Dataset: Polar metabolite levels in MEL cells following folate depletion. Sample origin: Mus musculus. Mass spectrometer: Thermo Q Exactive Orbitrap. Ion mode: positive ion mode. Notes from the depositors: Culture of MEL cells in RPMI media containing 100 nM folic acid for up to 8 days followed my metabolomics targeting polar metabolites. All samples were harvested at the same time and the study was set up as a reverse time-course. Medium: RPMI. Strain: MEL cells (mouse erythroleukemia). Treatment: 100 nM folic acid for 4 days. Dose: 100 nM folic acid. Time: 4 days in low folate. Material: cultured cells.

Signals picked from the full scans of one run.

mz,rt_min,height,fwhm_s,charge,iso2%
313.070,9.32,8.6e4,7,-,-
431.562,9.32,7.5e4,14,-,-
279.093,9.32,7.3e4,7,-,-
259.092,9.32,7.2e4,5,-,-
388.254,9.32,7.0e4,7,-,-
429.136,9.34,7.1e4,9,-,-
147.123,9.36,7.6e5,18,-,-
210.061,9.36,6.2e5,36,-,-
130.043,9.36,5.8e5,11,-,-
131.047,9.36,5.1e5,16,-,-
507.126,9.36,4.4e5,10,1,-
85.028,9.36,3.4e5,9,-,-
283.067,9.36,3.4e5,15,-,-
560.078,9.36,3.2e5,14,-,-
221.003,9.36,3.2e5,11,-,-
130.089,9.36,3.2e5,14,-,-
848.132,9.36,3.2e5,14,-,-
406.114,9.36,2.7e5,13,-,-
439.551,9.36,2.3e5,9,2,-
214.986,9.36,1.9e5,16,-,-
293.145,9.36,1.9e5,9,-,-
456.166,9.36,1.5e5,9,-,-
244.165,9.36,1.5e5,9,-,-
329.005,9.36,1.2e5,25,-,-
281.134,9.36,1.1e5,11,-,-
290.269,9.36,9.7e4,11,-,-
311.124,9.36,9.5e4,7,-,-
279.687,9.36,9.4e4,5,-,-
521.110,9.36,8.5e4,7,-,-
413.126,9.36,6.5e4,9,-,-
396.027,9.37,1.1e5,16,-,-
207.061,9.39,5.1e5,29,-,-
291.640,9.39,4.4e5,6,2,-
527.567,9.39,2.9e5,6,2,-
506.130,9.39,1.3e5,9,-,-
297.084,9.39,1.2e5,18,-,-
295.113,9.39,1.2e5,7,-,-
396.114,9.39,1.0e5,7,-,-
362.060,9.41,5.1e5,26,-,-
147.126,9.43,5.6e5,11,-,-
130.056,9.43,4.3e5,18,-,-
171.076,9.43,4.0e5,18,-,-
167.154,9.43,3.8e5,30,-,-
351.055,9.43,2.9e5,17,-,-
318.025,9.43,2.1e5,10,1,-
170.096,9.43,2.1e5,20,-,-
389.177,9.43,1.9e5,12,-,-
420.318,9.43,1.6e5,31,-,-
424.571,9.43,1.1e5,7,-,-
365.105,9.43,1.0e5,7,-,-
405.143,9.43,1.0e5,14,-,-
394.352,9.43,9.9e4,7,-,-
386.174,9.43,9.7e4,7,-,-
482.406,9.43,9.5e4,7,-,-
292.972,9.43,9.2e4,14,-,-
256.175,9.43,8.8e4,11,-,-
497.124,9.43,8.2e4,5,-,-
347.039,9.43,8.1e4,11,-,-
344.206,9.43,7.9e4,7,-,-
390.115,9.43,7.0e4,7,-,-
382.042,9.45,7.2e5,18,-,-
423.111,9.45,1.5e5,14,-,-
395.082,9.45,8.6e4,11,-,-
323.144,9.47,7.8e5,10,1,-
126.022,9.47,7.3e5,16,-,-
361.183,9.47,6.7e5,14,1,-
276.998,9.47,6.3e5,17,-,-
399.013,9.47,4.1e5,17,-,-
237.006,9.47,3.5e5,18,-,-
553.062,9.47,3.0e5,16,-,-
430.064,9.47,2.3e5,14,-,-
191.066,9.47,2.2e5,11,-,-
743.085,9.47,2.2e5,16,-,-
442.089,9.47,1.8e5,11,-,-
495.101,9.47,1.3e5,11,-,-
258.072,9.47,1.2e5,7,-,-
387.069,9.47,1.2e5,10,-,-
300.645,9.47,1.1e5,7,-,-
386.093,9.47,9.7e4,7,-,-
428.096,9.47,8.6e4,9,-,-
456.061,9.47,8.3e4,7,-,-
523.574,9.47,7.6e4,5,-,-
336.036,9.47,7.6e4,9,-,-
278.086,9.47,7.3e4,7,-,-
491.190,9.47,7.3e4,5,-,-
330.997,9.47,7.2e4,9,-,-
286.025,9.47,6.9e4,7,-,-
531.559,9.47,6.9e4,9,-,-
271.985,9.47,6.6e4,7,-,-
389.011,9.49,1.2e5,9,-,-
304.114,9.49,6.9e4,9,-,-
492.113,9.51,7.6e5,17,-,-
394.078,9.51,6.1e5,12,-,-
233.076,9.51,5.0e5,11,-,-
483.109,9.51,4.9e5,11,1,-
133.019,9.51,4.2e5,9,-,-
373.037,9.51,4.0e5,11,1,-
435.019,9.51,3.0e5,15,-,-
697.144,9.51,2.6e5,34,-,-
224.076,9.51,1.9e5,14,-,-
317.078,9.51,1.8e5,10,-,-
393.082,9.51,1.8e5,10,-,-
369.085,9.51,1.6e5,11,-,-
255.058,9.51,1.5e5,11,-,-
253.065,9.51,1.4e5,9,1,-
344.052,9.51,1.3e5,9,-,-
396.094,9.51,1.2e5,9,-,-
509.069,9.51,1.2e5,7,-,-
344.065,9.51,1.1e5,11,-,-
404.112,9.51,1.0e5,7,-,-
399.034,9.51,9.2e4,8,-,-
331.062,9.51,7.5e4,7,-,-
340.098,9.51,7.4e4,7,-,-
458.063,9.51,7.3e4,5,-,-
339.060,9.51,7.2e4,7,-,-
398.016,9.51,7.1e4,16,-,-
316.081,9.51,7.0e4,7,-,-
515.092,9.51,6.8e4,7,-,-
318.106,9.51,6.1e4,7,-,-
266.115,9.51,6.0e4,7,-,-
345.068,9.51,5.8e4,7,-,-
117.037,9.55,6.4e5,14,-,-
222.097,9.55,6.1e5,18,-,-
266.087,9.55,5.7e5,11,-,-
190.071,9.55,5.0e5,14,-,-
111.008,9.55,4.6e5,20,-,-
70.029,9.55,2.2e5,9,-,-
523.071,9.55,1.8e5,10,-,-
263.087,9.55,1.7e5,10,-,-
365.129,9.55,1.5e5,9,-,-
365.011,9.55,1.3e5,9,-,-
363.061,9.55,1.1e5,16,-,-
268.103,9.55,7.3e4,7,-,-
391.048,9.55,7.2e4,5,-,-
378.032,9.55,6.3e4,7,-,-
321.033,9.55,6.3e4,7,-,-
290.123,9.55,5.7e4,5,-,-
494.114,9.56,4.2e5,11,1,3
545.092,9.56,1.3e5,11,-,-
450.104,9.56,1.1e5,18,-,-
551.073,9.58,6.1e5,23,-,-
113.023,9.58,5.7e5,18,-,-
133.101,9.58,3.3e5,9,-,-
115.039,9.58,2.0e5,16,-,-
361.171,9.58,1.7e5,11,-,-
377.039,9.58,1.6e5,5,-,-
416.067,9.58,1.6e5,14,-,-
279.686,9.58,1.6e5,9,-,-
456.208,9.58,1.0e5,7,-,-
412.137,9.58,9.9e4,7,-,-
400.015,9.58,9.1e4,7,-,-
453.030,9.58,7.8e4,11,-,-
436.021,9.58,7.4e4,5,-,-
419.188,9.58,7.2e4,5,-,-
391.193,9.58,6.9e4,11,-,-
333.050,9.58,6.5e4,5,-,-
177.031,9.62,4.6e5,14,-,-
377.029,9.62,3.6e5,24,-,-
180.052,9.62,2.7e5,9,-,-
364.056,9.62,2.2e5,18,-,-
300.644,9.62,1.4e5,8,-,-
284.080,9.62,1.2e5,14,-,-
411.033,9.62,1.1e5,7,-,-
200.076,9.66,7.8e5,9,-,-
76.020,9.66,6.5e5,11,-,-
291.064,9.66,5.7e5,11,-,-
568.053,9.66,4.8e5,23,-,-
668.140,9.66,4.6e5,9,-,-
326.108,9.66,3.2e5,9,-,-
288.092,9.66,3.1e5,3,-,-
312.090,9.66,3.1e5,11,-,-
87.044,9.66,2.6e5,9,-,-
401.151,9.66,2.5e5,15,-,-
333.076,9.66,2.1e5,14,-,-
426.046,9.66,1.3e5,16,-,-
508.080,9.66,1.2e5,7,-,-
266.122,9.66,1.1e5,9,-,-
482.107,9.68,4.7e5,12,-,-
162.022,9.70,7.7e5,11,-,-
77.022,9.70,5.8e5,14,-,-
282.081,9.70,5.2e5,5,-,-
384.114,9.70,5.2e5,11,-,-
180.087,9.70,4.5e5,11,-,-
291.640,9.70,4.1e5,12,-,-
245.059,9.70,3.3e5,11,-,-
144.065,9.70,3.2e5,23,-,-
250.093,9.70,2.9e5,11,-,-
290.080,9.70,2.9e5,12,-,-
307.083,9.70,2.4e5,6,-,-
264.107,9.70,2.1e5,11,-,-
436.088,9.70,1.9e5,5,-,-
506.092,9.70,1.7e5,9,-,-
266.114,9.70,1.5e5,5,-,-
522.070,9.73,4.5e5,8,-,-
256.012,9.73,2.6e5,6,-,-
309.128,9.73,2.2e5,11,-,-
305.597,9.73,2.0e5,14,-,-
466.099,9.73,1.7e5,7,-,-
91.743,9.73,1.4e5,11,-,-
370.005,9.73,1.3e5,7,-,-
